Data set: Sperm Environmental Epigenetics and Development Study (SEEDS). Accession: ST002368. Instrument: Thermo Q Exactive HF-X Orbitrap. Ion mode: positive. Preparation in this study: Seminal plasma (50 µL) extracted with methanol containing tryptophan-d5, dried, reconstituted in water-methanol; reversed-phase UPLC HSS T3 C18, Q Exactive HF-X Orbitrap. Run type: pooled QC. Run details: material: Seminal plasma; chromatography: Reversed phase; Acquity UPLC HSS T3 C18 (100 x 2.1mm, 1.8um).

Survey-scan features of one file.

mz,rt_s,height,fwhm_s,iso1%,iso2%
536.4404,317,5.1e6,6,-,-
803.9065,319,4.3e6,8,-,-
182.0812,319,3.0e6,6,-,-
643.7275,319,1.9e6,9,-,-
804.1569,319,1.9e6,8,-,-
302.1960,322,1.4e7,5,-,-
132.9583,322,1.2e7,15,-,-
649.3368,322,4.3e6,11,-,-
508.2745,322,1.3e6,9,-,-
610.2962,324,9.0e6,6,-,-
718.8474,324,1.5e6,8,-,-
648.5350,327,2.6e7,8,-,-
540.4466,327,1.8e7,6,61,-
540.6138,327,1.7e7,6,-,-
648.1339,327,1.6e7,8,19,-
648.7355,327,1.6e7,8,-,-
540.2794,327,1.0e7,5,106,-
648.9363,327,7.7e6,8,-,-
810.1668,327,7.5e6,8,51,-
810.4175,327,5.5e6,8,-,-
540.9476,327,4.2e6,6,-,-
95.0491,327,3.4e6,8,-,-
809.9162,327,3.3e6,8,72,-
463.6699,327,1.1e6,6,-,-
541.2811,327,8.2e5,15,-,-
643.3224,328,7.3e6,6,-,-
643.5232,328,4.4e6,6,-,-
643.7238,328,2.3e6,8,-,-
300.1804,330,2.3e6,4,-,-
522.5295,333,1.2e7,4,-,-
186.1237,333,1.0e7,4,-,-
406.2189,333,8.3e6,4,-,-
141.1023,333,2.3e6,13,-,-
519.8686,333,1.9e6,7,-,-
127.0867,333,1.2e6,7,-,-
258.1698,334,9.3e6,4,-,-
593.5556,334,2.0e6,7,-,-
163.0390,334,9.2e5,7,-,-
748.1253,335,1.2e7,6,50,-
598.7017,335,9.9e6,6,-,-
747.8747,335,9.0e6,6,137,-
598.5011,335,6.0e6,6,-,-
166.0863,335,4.9e6,6,-,-
649.8344,335,3.0e6,10,-,-
650.0850,335,2.3e6,10,-,-
520.0687,335,1.7e6,12,-,-
345.1518,335,1.2e6,12,-,-
621.3236,337,2.7e7,6,-,-
621.0729,337,2.0e7,6,98,-
497.2601,337,1.7e7,6,-,-
497.0596,337,1.4e7,6,-,-
497.4606,337,1.0e7,6,-,-
621.8249,337,8.0e6,7,-,-
648.7321,337,7.6e6,9,-,-
497.6611,337,5.7e6,6,-,-
648.9326,337,5.0e6,9,-,-
828.0962,337,4.1e6,6,-,-
828.4305,337,2.6e6,6,-,-
828.7652,337,1.1e6,6,-,-
197.0785,337,9.7e5,27,-,-
173.0288,338,1.6e7,12,-,-
134.9965,338,1.1e7,27,-,-
648.5316,338,1.0e7,9,-,-
540.6108,338,3.6e6,9,-,-
810.4131,338,2.8e6,9,-,-
423.2000,338,2.6e6,6,-,-
810.6635,338,1.6e6,10,-,-
810.9144,338,1.3e6,10,-,-
570.9529,340,2.3e6,6,-,-
136.0758,340,8.7e5,10,-,-
265.1181,342,1.9e7,5,-,-
130.0500,342,5.8e6,6,-,-
522.2742,343,5.9e6,6,-,-
430.5663,343,2.7e6,9,77,-
517.4848,344,1.2e7,4,-,-
517.6853,344,8.2e6,4,-,-
646.6044,344,7.6e6,4,-,-
517.2842,344,7.4e6,4,-,-
646.3535,344,6.3e6,4,98,-
659.5755,344,5.2e6,6,-,-
659.3250,344,4.3e6,4,130,-
528.0622,344,2.0e6,6,-,-
584.3143,346,5.3e6,9,-,-
648.7294,349,8.8e6,6,-,-
648.9299,349,6.8e6,6,-,-
649.1306,349,4.9e6,6,-,-
648.5286,349,3.9e6,6,-,-
810.6608,349,3.1e6,5,-,-
810.9109,349,2.1e6,6,-,-
649.3309,349,1.9e6,6,-,-
752.0417,349,1.2e6,6,-,-
132.9583,350,1.3e7,18,-,-
120.0808,350,1.2e7,8,-,-
512.9113,350,6.0e6,6,83,-
384.9349,350,4.7e6,6,-,-
197.1285,350,4.1e6,6,-,-
385.1857,350,3.6e6,6,-,-
623.3015,350,3.6e6,6,-,-
616.8350,350,1.6e6,9,-,-
751.8748,350,1.1e6,9,115,-
537.0677,352,2.0e7,5,-,-
894.1083,352,7.1e6,5,-,-
893.4401,352,5.2e6,5,-,-
584.0637,352,4.8e6,9,92,-
443.8821,352,3.0e6,6,-,-
601.5434,352,2.9e6,6,-,-
584.8156,352,1.6e6,9,-,-
794.7212,352,1.1e6,6,-,-
482.0019,355,3.8e6,8,-,-
286.1759,355,1.9e6,11,-,-
308.1579,355,1.0e6,8,-,-
285.1207,356,1.8e7,23,-,-
263.1320,356,1.5e6,12,-,-
656.5910,356,1.1e6,12,-,-
488.2444,358,5.8e6,4,-,-
502.8664,358,4.8e6,9,-,-
675.3409,358,1.8e6,4,-,-
263.1456,358,1.7e6,29,-,-
675.7420,358,1.2e6,11,-,-
694.9553,358,1.1e6,7,-,-
821.1501,359,2.1e7,5,-,-
820.8994,359,2.0e7,5,63,-
656.9207,359,1.3e7,5,-,-
533.2862,359,9.9e6,4,-,-
533.0355,359,8.8e6,4,63,-
628.3314,359,8.0e6,8,-,-
628.0807,359,7.1e6,6,86,-
502.6660,359,4.2e6,8,-,-
710.7128,359,2.7e6,4,-,-
655.9906,361,7.2e6,6,-,-
263.1472,361,1.9e6,27,-,-
115.0754,361,1.1e6,11,-,-
173.0288,362,1.9e7,33,-,-
139.0730,362,1.6e7,23,-,-
116.0706,362,1.2e7,33,-,-
140.0682,362,4.0e6,14,-,-
195.0991,362,1.2e6,15,-,-
209.0784,362,9.6e5,18,-,-
122.9750,362,9.2e5,66,-,-
592.3110,364,1.6e7,4,-,-
830.1320,364,1.7e6,8,-,-
435.5590,364,1.5e6,12,-,-
213.1096,364,1.0e6,4,-,-
120.0808,365,2.5e7,20,8,-
286.1240,365,2.5e6,24,-,-
645.9928,365,2.1e6,6,-,-
646.1041,365,1.7e6,6,-,-
103.0542,365,1.7e6,29,-,-
645.8813,365,1.6e6,6,-,-
136.0758,365,1.1e6,4,-,-
191.0678,365,9.4e5,21,-,-
581.4942,367,8.9e5,6,-,-
263.1494,367,8.7e5,23,-,-
324.1779,369,3.7e6,9,-,-
75.5475,369,3.0e6,6,-,-
436.2303,369,1.1e6,11,-,-
697.0959,370,9.3e6,6,-,-
696.8455,370,7.6e6,5,-,-
543.0628,370,8.4e5,8,-,-
122.0601,372,5.7e6,5,-,-
264.1363,372,1.9e6,29,-,-
307.1027,372,8.3e5,32,-,-
750.7782,373,2.4e6,8,-,-
389.1779,373,1.9e6,9,-,-
618.3178,375,8.8e6,5,-,-
166.9849,375,7.9e6,57,-,-
733.1722,375,3.5e6,5,-,-
689.8401,376,2.5e7,5,-,-
689.5893,376,1.5e7,5,-,-
163.9767,378,1.7e7,178,-,-
132.9583,378,1.3e7,27,3,-
91.0390,378,7.2e6,718,-,-
193.0836,378,4.1e6,19,-,-
692.7479,378,2.9e6,6,-,-
692.9484,378,2.8e6,6,-,-
693.1484,378,2.4e6,8,-,-
692.5470,378,2.0e6,5,-,-
261.2248,379,1.3e6,8,-,-
712.5733,379,9.5e5,11,-,-
771.0562,381,4.9e6,6,-,-
924.6657,381,2.7e6,5,-,-
924.8662,381,2.3e6,6,-,-
925.2674,381,1.6e6,8,-,-
661.0492,381,1.1e6,5,-,-
135.0441,381,1.0e6,19,-,-
577.6231,382,6.1e6,8,-,-
603.4743,382,1.5e6,5,-,-
712.9741,382,9.5e5,22,-,-
694.3453,384,4.6e6,5,-,-
694.5458,384,4.6e6,5,-,-
209.0785,384,3.6e6,6,-,-
348.2380,384,2.3e6,8,-,-
122.9750,384,1.1e6,14,-,-
139.0730,385,1.8e7,11,-,-
132.9584,385,1.2e7,8,-,-
134.1176,385,8.9e6,193,-,-
166.9849,385,8.6e6,11,-,-
173.0289,387,1.9e7,11,-,-
163.9767,387,1.7e7,11,-,-
134.9965,387,1.2e7,46,-,-
196.0029,387,1.1e7,70,-,-
342.1716,387,8.3e6,9,31,-
511.4888,387,5.8e6,8,48,-
511.7395,387,5.7e6,6,-,-
125.0390,387,4.4e6,367,-,-
140.0683,387,4.2e6,61,-,-
171.0993,387,3.6e6,16,-,-
540.2944,387,1.9e6,9,-,-
540.0437,387,1.7e6,8,69,-
83.0216,387,1.7e6,55,-,-
203.2230,387,1.3e6,78,-,-
512.2410,387,1.1e6,9,-,-
260.1856,388,3.7e6,6,-,-
486.2766,388,2.1e6,6,-,-
486.0260,388,2.0e6,6,59,-
240.0965,388,1.7e6,6,-,-
636.8044,388,8.9e5,5,58,-
479.3118,392,1.6e7,5,-,-
710.1542,392,2.9e6,6,-,-
710.3546,392,2.3e6,6,-,-
710.5553,392,1.6e6,10,-,-
621.5192,393,2.6e7,5,-,-
776.1463,393,2.5e7,5,136,-
621.7197,393,1.6e7,5,-,-
621.9204,393,7.9e6,5,-,-
698.3541,393,1.7e6,6,-,-
182.0789,393,1.6e6,5,-,-
632.3025,393,1.2e6,8,-,-
698.7549,393,1.1e6,10,-,-
698.1533,393,9.6e5,6,-,-
782.3946,393,8.3e5,8,-,-
597.8355,395,8.9e6,5,-,-
698.5547,395,1.9e6,10,-,-
243.1339,398,1.2e7,6,-,-
165.0887,398,2.3e6,11,-,-
163.9767,400,1.6e7,14,-,-
655.9786,400,1.5e7,6,109,-
636.6539,400,3.6e6,6,109,-
488.2757,400,1.5e6,11,-,-
683.6017,401,2.0e7,5,-,-
683.3509,401,1.4e7,5,114,-
684.1030,401,7.4e6,6,-,-
547.2835,401,6.0e6,6,-,-
546.8825,401,6.0e6,5,-,-
85.0284,401,2.0e6,6,-,-
910.7994,401,1.6e6,5,-,-
223.0940,401,9.1e5,8,-,-
139.0730,403,1.8e7,10,-,-
805.4007,403,2.5e6,5,-,-
805.6014,403,1.9e6,5,-,-
805.2002,403,1.7e6,6,-,-
805.8001,403,1.3e6,14,-,-
612.5854,404,5.3e6,8,-,-
215.1254,404,3.7e6,6,-,-
433.2044,404,2.6e6,8,-,-
380.2178,406,2.3e7,5,-,-
173.0288,406,2.1e7,25,-,-
118.1227,406,1.8e7,82,-,-
120.0809,406,5.9e6,5,-,-
612.3349,406,4.1e6,8,104,-
715.7603,406,3.8e6,8,-,-
894.6999,406,8.9e5,6,-,-
715.9609,408,4.6e6,8,-,-
716.1618,408,3.2e6,10,-,-
776.6417,408,2.6e6,8,56,-
776.8929,408,2.0e6,8,-,-
715.5598,408,1.8e6,6,39,-
621.5140,408,1.5e6,10,-,-
716.3620,408,1.4e6,8,-,-
490.2911,408,1.2e6,6,-,-
621.7151,408,1.2e6,8,-,-
621.3123,408,1.0e6,13,-,-
207.0991,408,1.0e6,11,-,-
776.5891,409,2.6e7,8,-,-
647.4924,409,2.5e7,6,-,-
776.9900,409,2.4e7,6,-,-
647.3254,409,2.3e7,5,84,-
555.1372,409,1.6e7,5,-,-
554.9940,409,1.3e7,5,-,-
777.1904,409,1.3e7,6,-,-
776.3889,409,1.2e7,6,52,-
506.2861,409,1.2e7,6,-,-
555.2804,409,1.2e7,10,-,-
647.1582,409,9.8e6,5,-,-
647.8265,409,9.0e6,5,-,-
555.4236,409,7.3e6,6,-,-
554.8509,409,6.4e6,5,-,-
485.8709,409,3.7e6,5,-,-
555.5668,409,3.3e6,5,-,-
339.1775,411,4.3e6,5,-,-
486.7801,411,4.0e6,6,-,-
486.5285,411,3.7e6,13,70,-
166.9849,412,9.5e6,21,-,-
688.0833,412,5.2e6,6,-,-
688.3339,412,4.4e6,6,-,-
479.3115,412,2.5e6,17,-,-
337.1618,412,2.4e6,5,-,-
279.1589,412,1.1e6,8,-,-
231.1541,412,8.2e5,11,-,-
139.0729,414,1.9e7,11,-,-
153.0339,414,1.5e6,350,-,-
740.6254,414,9.2e5,11,-,-
215.1254,416,1.0e7,6,-,-
394.2586,417,1.8e7,5,-,-
896.6004,417,1.3e6,6,-,-
393.2092,419,2.0e7,5,-,-
758.8689,419,1.1e6,19,-,-
486.0254,420,4.4e6,6,-,-
300.2166,420,3.6e6,5,-,-
358.1969,420,1.6e6,8,-,-
605.0549,420,1.3e6,13,66,-
604.8030,420,1.3e6,13,120,-
604.5524,420,9.4e5,17,-,-
758.6183,420,9.3e5,9,134,-
648.0328,420,8.1e5,9,-,-
854.9193,422,3.0e6,8,-,-
272.1853,422,3.0e6,6,-,-
500.7804,422,2.5e6,12,-,-
647.4894,422,1.9e6,8,-,-
501.0321,422,1.8e6,11,-,-
776.6459,422,1.4e6,8,122,-
777.1870,422,1.4e6,6,-,-
733.3718,423,2.4e7,8,-,-
637.8202,423,2.0e6,6,-,-
759.3713,423,1.1e6,19,70,-
677.5833,423,1.0e6,8,-,-
740.8771,423,1.0e6,17,-,-
489.2486,425,4.0e6,6,-,-
504.2706,425,1.2e6,6,-,-
132.9583,427,1.2e7,52,-,-
486.5288,427,5.3e6,8,36,-
193.0836,427,5.0e6,9,8,-
486.7797,427,3.8e6,9,-,-
254.1624,427,3.6e6,5,-,-
486.0256,427,3.3e6,8,-,-
563.3077,427,3.1e6,5,37,-
153.0911,427,8.6e5,14,-,-
139.0730,428,1.9e7,14,-,-
577.5163,428,4.3e6,3,87,-
577.7668,428,4.3e6,4,-,-
776.3864,428,3.3e6,4,64,-
656.7294,428,1.1e6,9,-,-
173.0288,430,2.1e7,17,-,-
196.0029,430,1.2e7,46,-,-
166.9849,430,9.6e6,22,-,-
134.9965,430,8.9e6,15,-,-
241.1671,430,8.5e5,12,-,-
506.2862,431,1.3e7,6,30,-
677.8335,431,1.3e6,6,-,-
477.2307,433,2.9e6,6,-,-
885.0574,434,1.7e7,6,88,-
749.8928,434,4.5e6,5,-,-
642.4796,434,4.4e6,5,-,-
394.2586,434,3.1e6,11,25,-
749.2246,434,2.8e6,5,-,-
750.0600,434,2.6e6,5,-,-
436.2693,434,1.1e6,16,-,-
849.4173,434,1.0e6,8,-,-
745.3869,436,2.7e7,6,-,-
894.2632,436,2.6e7,5,-,-
745.2198,436,2.3e7,6,100,-
894.0627,436,2.1e7,6,16,-
894.4637,436,2.1e7,5,-,-
745.7209,436,1.6e7,6,-,-
894.6641,436,1.3e7,5,-,-
639.0468,436,1.1e7,6,-,-
639.1899,436,9.9e6,6,-,-
745.0527,436,9.3e6,5,41,-
638.9036,436,8.3e6,5,-,-
894.8647,436,7.6e6,5,-,-
893.8625,436,7.6e6,5,-,-
639.3332,436,6.6e6,5,-,-
479.2753,436,4.7e6,6,-,-
638.7604,436,3.7e6,5,-,-
639.4764,436,3.2e6,5,-,-
559.1665,436,3.1e6,5,-,-
559.2916,436,2.9e6,5,-,-
751.3919,436,8.1e5,9,134,-
794.2035,437,6.8e6,6,-,-
953.9790,437,5.9e6,6,93,-
953.8119,437,3.8e6,6,182,-
211.1440,437,3.2e6,11,-,-
486.7809,437,2.4e6,6,-,-
817.9827,437,2.2e6,5,-,-
486.5300,437,2.0e6,11,-,-
818.1261,437,1.7e6,6,-,-
662.3383,437,1.5e6,6,-,-
818.2694,437,1.5e6,6,-,-
636.3217,437,1.4e6,6,-,-
636.4323,437,1.4e6,5,-,-
953.6445,437,1.4e6,5,-,-
715.8608,437,1.3e6,6,-,-
715.7352,437,1.1e6,6,-,-
817.6966,437,1.0e6,6,-,-
605.8108,439,2.1e7,5,93,-
479.3115,439,4.2e6,6,32,-
803.0085,439,3.1e6,6,-,-
616.3249,439,2.8e6,6,-,-
616.5255,439,2.8e6,6,-,-
808.4152,439,2.3e6,5,-,-
